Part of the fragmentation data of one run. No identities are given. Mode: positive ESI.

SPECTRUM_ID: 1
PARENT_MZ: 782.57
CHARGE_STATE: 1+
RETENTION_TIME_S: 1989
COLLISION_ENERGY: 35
# m/z|интенсивность
317.11|12
435.17|12
453.19|11
471.12|13
478.52|9
487.18|14
502.46|22
504.52|12
521.62|9
523.02|13
573.36|11
588.44|10
600.65|18
611.51|15
693.66|13
695.40|10
698.04|14
724.24|100
731.49|11
746.48|40
754.51|20
765.05|43

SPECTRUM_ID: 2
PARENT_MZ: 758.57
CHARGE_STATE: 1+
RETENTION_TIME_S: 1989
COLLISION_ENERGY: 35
# m/z|интенсивность
298.79|18
342.16|22
429.10|34
430.86|18
477.33|17
497.49|29
504.74|77
570.89|29
571.84|17
575.73|50
598.69|17
608.41|19
648.07|62
662.44|62
675.11|28
697.35|44
701.31|22
706.40|24
711.58|29
714.52|53
732.38|18
742.38|100

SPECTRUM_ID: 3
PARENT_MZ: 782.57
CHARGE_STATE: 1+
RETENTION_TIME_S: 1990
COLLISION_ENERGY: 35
# m/z|интенсивность
379.12|34
453.46|9
479.17|7
494.94|9
502.49|11
503.38|8
504.53|7
575.32|13
597.68|7
599.23|10
599.93|30
608.98|20
671.52|9
696.58|7
698.33|58
719.15|13
722.42|35
723.53|100
730.76|13
735.88|10
762.15|19
767.28|10

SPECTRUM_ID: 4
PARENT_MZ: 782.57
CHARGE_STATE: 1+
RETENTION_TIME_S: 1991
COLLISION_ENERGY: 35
# m/z|интенсивность
345.41|95
346.22|47
373.75|36
403.53|60
416.44|38
429.40|44
459.40|35
465.49|62
503.24|72
517.95|60
526.51|94
571.24|36
611.46|47
647.27|100
685.49|97
699.23|64
709.14|49
720.60|57
724.53|76
737.01|67
737.63|36
753.70|38

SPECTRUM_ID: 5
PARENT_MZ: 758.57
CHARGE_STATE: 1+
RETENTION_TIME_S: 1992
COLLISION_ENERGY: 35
# m/z|интенсивность
296.26|30
453.09|22
478.36|29
496.23|39
497.61|29
503.64|100
504.76|42
513.29|21
518.61|24
522.53|21
575.56|53
581.16|23
588.68|25
604.46|28
626.12|27
648.78|59
653.66|20
674.92|39
697.54|30
717.60|35
724.57|31
743.39|24

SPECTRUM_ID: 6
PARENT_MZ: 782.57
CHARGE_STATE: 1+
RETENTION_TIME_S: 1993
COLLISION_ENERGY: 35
# m/z|интенсивность
336.25|4
453.50|30
502.39|20
520.35|10
522.76|9
599.11|14
599.84|24
640.26|5
690.10|7
698.13|6
718.34|8
719.21|13
721.59|8
722.43|35
723.45|100
735.58|7
739.73|8

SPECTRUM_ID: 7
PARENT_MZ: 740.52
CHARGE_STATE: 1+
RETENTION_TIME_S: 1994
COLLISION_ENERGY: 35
# m/z|интенсивность
599.53|100

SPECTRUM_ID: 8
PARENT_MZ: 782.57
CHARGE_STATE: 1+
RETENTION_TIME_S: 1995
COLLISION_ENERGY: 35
# m/z|интенсивность
273.23|5
349.25|4
492.66|5
502.33|8
503.01|10
520.57|13
589.67|8
599.61|21
648.56|9
670.81|16
701.26|6
718.42|10
719.21|6
722.38|60
723.46|100
735.86|6
750.37|10
755.35|6
764.23|10
782.39|13

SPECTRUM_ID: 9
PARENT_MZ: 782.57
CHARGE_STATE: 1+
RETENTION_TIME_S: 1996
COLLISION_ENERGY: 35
# m/z|интенсивность
309.74|31
429.64|26
439.46|26
459.52|70
503.03|22
504.13|19
534.40|37
598.62|25
600.68|92
611.84|23
634.39|23
640.63|37
645.64|55
685.46|42
697.70|37
699.05|31
715.33|21
724.46|100
736.68|25
747.71|29
765.43|80
773.92|76

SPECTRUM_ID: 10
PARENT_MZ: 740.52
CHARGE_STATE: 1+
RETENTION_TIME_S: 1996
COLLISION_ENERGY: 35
# m/z|интенсивность
599.49|100

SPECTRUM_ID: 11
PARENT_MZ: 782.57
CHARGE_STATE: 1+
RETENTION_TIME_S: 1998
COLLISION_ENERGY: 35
# m/z|интенсивность
326.99|4
355.99|4
395.34|11
455.72|5
469.72|5
471.76|6
497.63|4
502.43|45
520.38|10
526.39|11
575.37|6
598.92|10
599.61|11
649.56|9
667.69|5
668.85|5
722.81|14
723.49|100
736.33|20
740.89|11
745.88|8
762.86|11

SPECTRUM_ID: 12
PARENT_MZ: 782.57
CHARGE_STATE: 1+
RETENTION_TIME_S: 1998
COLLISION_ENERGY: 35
# m/z|интенсивность
287.11|6
331.28|8
425.25|6
461.24|13
499.16|10
502.98|30
503.85|10
515.10|11
522.21|9
525.27|7
526.07|7
553.29|6
591.24|9
600.46|11
619.68|17
684.37|7
698.80|11
723.35|30
724.48|100
737.55|13
738.88|9
765.63|33

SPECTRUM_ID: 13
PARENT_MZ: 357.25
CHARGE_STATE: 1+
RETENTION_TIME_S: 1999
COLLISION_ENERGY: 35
# m/z|интенсивность
245.28|4
263.32|4
321.36|9
339.26|100

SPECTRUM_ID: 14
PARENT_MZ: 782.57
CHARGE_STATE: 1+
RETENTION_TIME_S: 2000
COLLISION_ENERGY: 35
# m/z|интенсивность
331.21|5
467.56|4
499.54|5
502.48|12
520.58|12
599.61|23
610.54|13
666.74|4
670.83|12
678.38|5
719.26|9
721.61|6
722.82|49
723.55|100
735.85|10
761.92|4
764.69|7
775.32|11

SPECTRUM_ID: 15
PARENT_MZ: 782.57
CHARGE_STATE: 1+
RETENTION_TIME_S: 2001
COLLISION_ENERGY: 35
# m/z|интенсивность
353.58|18
409.42|25
461.42|15
471.25|50
499.70|34
521.37|24
528.94|18
551.14|17
566.78|16
591.60|36
601.01|33
613.77|33
619.19|24
671.55|33
683.49|18
695.65|27
714.88|19
724.52|100
737.06|22
749.64|30
765.32|68
774.41|27

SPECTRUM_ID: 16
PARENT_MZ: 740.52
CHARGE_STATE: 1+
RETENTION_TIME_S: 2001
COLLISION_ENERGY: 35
# m/z|интенсивность
599.47|100

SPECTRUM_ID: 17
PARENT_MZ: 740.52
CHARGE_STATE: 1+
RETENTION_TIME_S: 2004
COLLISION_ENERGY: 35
# m/z|интенсивность
599.47|100

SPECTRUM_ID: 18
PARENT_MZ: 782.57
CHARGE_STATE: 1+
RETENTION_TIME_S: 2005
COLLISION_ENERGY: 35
# m/z|интенсивность
267.17|5
317.05|5
488.27|11
502.49|27
520.48|33
523.45|6
525.59|7
551.99|12
595.34|8
597.72|9
598.74|23
599.60|20
624.59|6
652.53|10
695.94|7
698.07|5
719.13|11
722.34|23
723.47|100
736.39|5
738.93|10
764.17|33

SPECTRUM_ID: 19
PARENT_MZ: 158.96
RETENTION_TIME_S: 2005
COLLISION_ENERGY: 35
# m/z|интенсивность
90.93|16
96.94|100
112.98|7
114.00|6
114.96|22
116.92|7
117.94|15
128.88|12
130.95|13
138.07|9

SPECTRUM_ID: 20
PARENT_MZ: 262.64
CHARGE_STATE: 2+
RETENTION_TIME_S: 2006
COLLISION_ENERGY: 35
# m/z|интенсивность
104.99|16
165.18|21
203.27|33
204.17|19
205.28|28
206.29|16
213.31|19
219.15|20
220.22|41
221.16|74
222.10|25
227.29|26
233.27|46
234.18|28
235.30|32
244.15|61
245.13|100
246.52|74
247.27|84
248.23|50
262.35|91
393.45|32

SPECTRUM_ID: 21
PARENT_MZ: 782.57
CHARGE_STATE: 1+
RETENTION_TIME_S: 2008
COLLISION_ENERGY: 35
# m/z|интенсивность
253.40|12
373.17|9
437.14|11
453.27|14
461.61|14
463.31|25
503.37|11
504.22|16
521.52|13
527.20|10
589.44|13
683.51|34
685.69|19
695.59|14
697.88|21
698.97|21
720.54|21
724.54|100
737.68|32
763.43|15
764.95|75
765.57|100

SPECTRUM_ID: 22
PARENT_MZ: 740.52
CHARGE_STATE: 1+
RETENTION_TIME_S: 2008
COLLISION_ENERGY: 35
# m/z|интенсивность
599.49|100

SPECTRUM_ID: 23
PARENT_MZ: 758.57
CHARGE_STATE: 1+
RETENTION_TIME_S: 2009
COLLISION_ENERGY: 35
# m/z|интенсивность
281.18|60
342.10|18
355.10|25
478.52|18
496.30|42
502.68|100
570.22|15
573.50|21
599.41|17
602.91|34
647.60|55
658.85|20
659.71|26
660.38|27
710.76|17
712.34|29
716.48|19
733.75|16
738.73|52
739.68|23
740.43|41
741.36|30

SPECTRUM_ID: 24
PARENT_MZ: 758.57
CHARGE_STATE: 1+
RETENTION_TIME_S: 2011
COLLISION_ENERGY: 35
# m/z|интенсивность
281.44|35
283.11|15
298.93|17
299.73|23
353.43|29
356.82|25
382.81|16
496.65|17
503.65|27
505.14|27
575.62|100
589.30|28
605.87|14
647.51|40
648.60|28
701.43|36
706.30|25
713.95|27
723.90|18
724.56|23
741.91|30
743.15|49

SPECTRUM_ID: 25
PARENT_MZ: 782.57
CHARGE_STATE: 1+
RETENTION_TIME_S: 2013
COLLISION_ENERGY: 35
# m/z|интенсивность
390.20|10
425.66|9
467.64|6
490.47|7
502.32|40
520.68|7
599.51|29
684.86|9
692.17|5
697.77|4
701.48|4
722.46|56
723.41|100
735.46|6
745.92|4
751.45|12
763.76|5
765.12|24

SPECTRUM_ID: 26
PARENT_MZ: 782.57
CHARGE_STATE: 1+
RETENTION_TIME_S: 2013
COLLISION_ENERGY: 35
# m/z|интенсивность
309.33|8
457.83|11
502.35|14
503.42|24
504.58|7
520.33|22
521.71|22
600.48|13
638.32|8
647.46|9
663.19|12
667.66|9
683.21|9
715.19|8
716.78|7
723.54|10
724.57|100
737.27|21
747.08|38
749.53|7
764.88|28
765.67|9

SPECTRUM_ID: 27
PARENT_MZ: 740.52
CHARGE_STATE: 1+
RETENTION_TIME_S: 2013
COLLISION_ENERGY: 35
# m/z|интенсивность
599.47|100

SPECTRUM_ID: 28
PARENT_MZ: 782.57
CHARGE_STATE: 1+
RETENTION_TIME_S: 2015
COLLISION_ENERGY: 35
# m/z|интенсивность
391.08|5
502.32|4
516.51|4
520.55|5
599.59|13
669.80|4
697.54|8
722.44|28
723.60|100
735.90|13
764.60|4

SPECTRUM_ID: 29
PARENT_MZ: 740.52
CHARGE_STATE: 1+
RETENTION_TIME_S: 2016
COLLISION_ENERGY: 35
# m/z|интенсивность
599.50|100

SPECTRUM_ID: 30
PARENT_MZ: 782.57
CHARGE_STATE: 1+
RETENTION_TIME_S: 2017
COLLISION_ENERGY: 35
# m/z|интенсивность
281.22|7
488.81|12
502.49|7
520.42|13
561.39|5
598.47|6
599.58|25
641.30|4
665.27|7
678.55|7
697.01|10
697.99|4
710.29|6
711.61|7
722.36|74
723.39|100
764.81|6

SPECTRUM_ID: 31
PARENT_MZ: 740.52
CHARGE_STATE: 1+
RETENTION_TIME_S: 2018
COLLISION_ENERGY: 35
# m/z|интенсивность
599.49|100

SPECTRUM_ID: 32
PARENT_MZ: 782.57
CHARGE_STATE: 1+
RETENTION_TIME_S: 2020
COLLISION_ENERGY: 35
# m/z|интенсивность
316.88|11
341.52|31
403.36|13
451.36|10
478.58|24
501.58|15
503.57|87
600.61|15
627.23|18
643.11|19
665.60|12
683.18|13
685.86|21
691.86|17
697.64|13
698.39|25
724.27|100
727.90|17
736.97|17
738.88|22
751.67|25
765.69|88

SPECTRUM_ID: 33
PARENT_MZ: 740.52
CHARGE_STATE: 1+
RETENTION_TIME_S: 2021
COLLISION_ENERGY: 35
# m/z|интенсивность
599.47|100

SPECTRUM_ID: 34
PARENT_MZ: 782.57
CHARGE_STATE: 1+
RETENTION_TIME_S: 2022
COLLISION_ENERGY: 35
# m/z|интенсивность
376.36|6
502.36|18
518.34|6
520.35|16
522.50|4
527.62|6
597.65|28
598.69|6
599.39|10
639.71|5
684.67|7
690.04|6
722.54|72
723.51|100
736.41|4
737.01|5
746.15|6
748.29|4
764.61|10

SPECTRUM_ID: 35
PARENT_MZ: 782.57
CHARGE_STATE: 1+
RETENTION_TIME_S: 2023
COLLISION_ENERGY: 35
# m/z|интенсивность
317.22|22
335.33|15
461.28|16
470.90|37
471.53|14
484.30|15
489.37|21
498.43|14
502.73|25
503.47|53
504.35|19
520.39|54
527.51|13
611.24|25
614.01|27
614.65|13
627.52|27
719.43|24
724.52|100
737.20|71
747.31|20
755.30|15

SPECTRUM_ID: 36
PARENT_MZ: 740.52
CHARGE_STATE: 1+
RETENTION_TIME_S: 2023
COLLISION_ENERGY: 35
# m/z|интенсивность
599.50|100

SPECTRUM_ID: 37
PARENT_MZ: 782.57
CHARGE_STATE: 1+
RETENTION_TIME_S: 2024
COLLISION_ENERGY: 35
# m/z|интенсивность
443.54|4
465.47|5
502.66|18
533.43|9
597.90|7
598.73|7
599.56|12
607.29|7
684.86|6
696.96|7
721.42|5
722.45|57
723.48|100
737.49|7
757.87|5

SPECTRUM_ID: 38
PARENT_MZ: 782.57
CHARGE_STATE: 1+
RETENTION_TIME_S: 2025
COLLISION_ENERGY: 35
# m/z|интенсивность
353.57|13
443.34|13
461.45|11
471.43|18
485.05|9
487.98|13
503.40|25
567.16|10
600.61|18
611.43|11
623.56|9
629.35|23
642.52|10
655.76|12
665.49|18
695.38|11
698.01|13
723.95|48
724.60|100
737.17|22
750.53|33
765.49|23

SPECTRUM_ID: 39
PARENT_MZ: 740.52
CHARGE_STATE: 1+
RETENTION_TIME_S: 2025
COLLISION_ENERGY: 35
# m/z|интенсивность
599.48|100

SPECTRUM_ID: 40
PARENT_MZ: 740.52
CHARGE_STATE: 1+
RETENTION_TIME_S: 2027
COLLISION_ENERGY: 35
# m/z|интенсивность
599.56|100

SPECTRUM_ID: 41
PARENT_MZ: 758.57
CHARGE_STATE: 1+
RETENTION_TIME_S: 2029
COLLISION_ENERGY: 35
# m/z|интенсивность
281.15|43
430.13|30
457.33|32
496.46|89
502.60|100
573.57|30
601.55|29
603.26|41
617.73|64
645.59|46
646.77|30
647.70|61
657.06|39
659.53|53
694.59|42
695.70|52
711.25|29
713.38|52
721.54|36
739.13|31
739.83|62
740.76|65

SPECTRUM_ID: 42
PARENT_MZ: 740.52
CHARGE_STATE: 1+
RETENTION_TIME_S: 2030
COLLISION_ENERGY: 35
# m/z|интенсивность
599.50|100

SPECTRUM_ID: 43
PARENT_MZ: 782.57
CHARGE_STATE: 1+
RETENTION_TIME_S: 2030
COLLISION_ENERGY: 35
# m/z|интенсивность
373.49|15
439.32|14
461.26|10
482.34|10
502.56|56
503.51|11
549.82|9
585.47|10
599.33|9
625.09|11
698.51|12
709.48|15
716.15|9
719.38|13
723.92|43
724.59|100
729.58|12
737.32|14
741.55|25
747.45|40
763.31|12
765.44|27

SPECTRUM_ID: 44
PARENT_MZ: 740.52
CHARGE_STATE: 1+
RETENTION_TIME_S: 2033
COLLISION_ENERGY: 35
# m/z|интенсивность
598.97|11
599.58|100

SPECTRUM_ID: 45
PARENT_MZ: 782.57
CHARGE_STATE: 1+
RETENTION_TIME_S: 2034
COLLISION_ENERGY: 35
# m/z|интенсивность
323.28|5
372.21|9
467.67|5
502.48|18
520.54|28
577.63|7
584.90|8
598.38|4
599.54|26
622.61|7
666.72|8
669.51|8
680.42|9
697.04|6
709.84|5
722.45|91
723.44|100
726.80|6
736.80|5
746.00|6
764.51|10

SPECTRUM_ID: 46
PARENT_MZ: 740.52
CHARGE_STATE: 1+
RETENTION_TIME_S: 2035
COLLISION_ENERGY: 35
# m/z|интенсивность
599.49|100

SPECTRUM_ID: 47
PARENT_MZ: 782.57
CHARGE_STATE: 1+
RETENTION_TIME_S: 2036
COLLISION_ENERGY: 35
# m/z|интенсивность
293.19|6
387.25|9
473.93|5
502.41|18
520.51|11
523.45|5
526.58|7
584.76|5
598.67|10
599.68|10
688.53|7
697.83|8
705.82|5
714.38|4
721.28|5
722.46|45
723.49|100
736.39|6
743.33|6
754.25|6
762.22|8
764.39|6

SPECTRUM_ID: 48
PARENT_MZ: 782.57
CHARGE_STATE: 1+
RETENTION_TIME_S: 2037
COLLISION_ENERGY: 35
# m/z|интенсивность
276.37|11
335.34|25
337.69|13
352.19|12
457.06|12
470.43|29
493.58|16
520.36|19
521.50|42
537.56|19
541.42|19
561.30|22
598.58|12
610.63|15
611.97|16
671.50|59
681.60|20
722.51|47
724.39|90
737.47|47
765.49|100
766.90|15

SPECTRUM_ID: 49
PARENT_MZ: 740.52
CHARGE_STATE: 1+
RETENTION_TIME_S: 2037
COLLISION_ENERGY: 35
# m/z|интенсивность
599.56|100

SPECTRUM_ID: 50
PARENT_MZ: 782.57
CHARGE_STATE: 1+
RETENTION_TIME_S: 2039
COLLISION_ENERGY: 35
# m/z|интенсивность
502.58|9
520.39|18
525.62|5
576.94|5
593.91|5
597.64|11
598.65|13
599.45|38
670.51|6
684.53|15
721.42|12
722.39|59
723.48|100
736.11|9
764.19|7

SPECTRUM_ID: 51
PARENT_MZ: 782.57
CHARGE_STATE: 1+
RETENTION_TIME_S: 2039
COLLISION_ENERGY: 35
# m/z|интенсивность
340.18|15
353.39|23
355.38|14
365.15|15
436.42|16
503.51|37
504.31|14
520.53|38
607.22|17
609.19|13
655.99|70
669.31|13
671.63|18
685.56|36
722.76|20
723.74|21
724.54|100
737.01|35
737.63|20
744.73|25
762.49|40
765.22|82

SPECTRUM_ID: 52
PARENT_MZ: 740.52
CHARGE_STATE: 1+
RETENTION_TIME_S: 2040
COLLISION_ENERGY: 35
# m/z|интенсивность
599.50|100

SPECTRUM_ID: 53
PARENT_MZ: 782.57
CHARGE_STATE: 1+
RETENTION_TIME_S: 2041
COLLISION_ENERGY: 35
# m/z|интенсивность
500.47|4
502.40|30
503.37|4
504.58|4
520.38|14
597.92|10
599.42|34
677.09|6
719.47|5
721.83|7
722.48|71
723.43|100
736.10|10

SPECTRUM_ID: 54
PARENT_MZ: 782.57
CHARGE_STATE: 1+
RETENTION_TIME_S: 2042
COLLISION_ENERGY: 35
# m/z|интенсивность
370.26|7
425.40|8
469.28|10
485.43|6
500.04|12
503.26|34
520.63|31
578.66|16
600.52|19
611.70|18
650.05|8
653.82|6
668.23|8
683.30|18
690.65|9
695.72|7
699.48|13
712.86|12
714.50|15
723.53|29
724.43|100
765.57|12

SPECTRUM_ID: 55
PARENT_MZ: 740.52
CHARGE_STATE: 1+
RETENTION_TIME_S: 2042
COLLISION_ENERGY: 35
# m/z|интенсивность
599.45|100

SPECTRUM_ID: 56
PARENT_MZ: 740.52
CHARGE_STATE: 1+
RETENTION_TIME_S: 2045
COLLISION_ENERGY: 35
# m/z|интенсивность
599.49|100

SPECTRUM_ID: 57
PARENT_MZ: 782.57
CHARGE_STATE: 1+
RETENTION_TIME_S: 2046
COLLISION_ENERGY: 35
# m/z|интенсивность
437.38|4
499.24|6
502.38|14
520.49|10
598.55|11
599.55|14
722.35|100
723.43|82
746.35|7
764.15|6

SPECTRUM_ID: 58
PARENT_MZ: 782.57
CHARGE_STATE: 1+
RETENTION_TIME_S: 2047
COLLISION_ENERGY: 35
# m/z|интенсивность
317.30|13
363.57|10
379.71|11
391.36|9
411.29|11
471.38|9
502.32|13
503.44|24
521.82|10
600.52|20
611.27|12
629.56|8
671.49|15
695.64|20
698.17|11
712.76|15
724.30|100
724.91|19
729.67|15
737.48|25
755.16|9
765.34|40

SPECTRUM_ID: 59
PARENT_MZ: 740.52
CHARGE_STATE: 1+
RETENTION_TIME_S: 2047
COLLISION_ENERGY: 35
# m/z|интенсивность
599.44|100

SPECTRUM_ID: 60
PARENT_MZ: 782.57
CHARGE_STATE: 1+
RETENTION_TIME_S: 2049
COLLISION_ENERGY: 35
# m/z|интенсивность
351.25|5
502.50|31
520.52|19
577.58|5
597.76|12
599.66|30
652.31|5
684.45|8
689.94|5
696.53|5
697.76|6
718.92|4
722.45|46
723.46|100
736.43|14
746.27|8
764.15|18

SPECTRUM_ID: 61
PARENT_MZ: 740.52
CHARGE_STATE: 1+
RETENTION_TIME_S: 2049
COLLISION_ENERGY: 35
# m/z|интенсивность
599.50|100

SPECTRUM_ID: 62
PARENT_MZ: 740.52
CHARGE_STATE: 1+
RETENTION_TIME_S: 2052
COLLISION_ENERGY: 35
# m/z|интенсивность
599.50|100

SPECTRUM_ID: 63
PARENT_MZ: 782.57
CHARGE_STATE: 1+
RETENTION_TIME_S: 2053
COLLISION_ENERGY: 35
# m/z|интенсивность
502.41|10
520.56|10
581.15|6
584.99|5
596.50|5
597.72|6
598.55|9
599.44|27
684.62|7
722.36|83
723.41|100
735.80|9
764.49|17
767.21|19

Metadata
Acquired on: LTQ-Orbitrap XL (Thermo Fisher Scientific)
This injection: blank or medium control
Title: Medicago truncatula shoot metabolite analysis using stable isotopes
